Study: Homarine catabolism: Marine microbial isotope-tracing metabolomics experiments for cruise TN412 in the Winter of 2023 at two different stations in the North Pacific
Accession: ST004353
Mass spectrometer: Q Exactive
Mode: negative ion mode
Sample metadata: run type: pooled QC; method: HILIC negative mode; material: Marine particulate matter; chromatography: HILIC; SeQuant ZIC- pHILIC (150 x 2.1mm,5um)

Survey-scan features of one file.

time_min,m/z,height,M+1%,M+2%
1.38,301.048,2.0e5,-,-
1.38,248.174,9.7e4,-,-
1.38,137.940,7.5e4,-,-
1.38,273.186,6.5e4,-,-
1.39,287.032,9.3e4,-,-
1.39,387.169,8.0e4,-,-
1.41,213.186,3.8e4,-,-
1.42,309.171,1.3e5,-,-
1.42,249.186,8.0e4,-,-
1.42,114.935,5.1e4,-,-
1.42,61.004,4.8e4,-,-
1.42,325.202,3.9e4,-,-
1.44,289.181,1.9e5,22,-
1.44,225.186,1.2e5,-,-
1.44,317.212,1.1e5,-,-
1.44,236.096,8.5e4,-,-
1.44,227.201,6.8e4,-,-
1.44,239.129,6.6e4,-,-
1.44,293.212,6.2e4,-,-
1.44,170.996,5.4e4,-,-
1.44,315.197,5.4e4,-,-
1.44,197.154,4.5e4,-,-
1.44,353.010,4.5e4,-,-
1.44,78.918,4.3e4,-,-
1.44,116.933,3.9e4,-,-
1.45,237.035,1.7e5,-,-
1.45,141.000,1.0e5,-,-
1.45,329.176,7.0e4,-,-
1.45,221.154,6.7e4,-,-
1.45,270.216,4.3e4,-,-
1.45,223.170,4.3e4,-,-
1.47,267.197,2.4e5,-,-
1.47,291.197,1.7e5,26,-
1.47,261.150,1.3e5,-,-
1.47,313.181,8.4e4,-,-
1.47,337.239,7.9e4,-,-
1.47,359.223,6.3e4,-,-
1.48,61.001,2.4e5,-,-
1.48,307.192,9.0e4,-,-
1.48,305.176,7.0e4,-,-
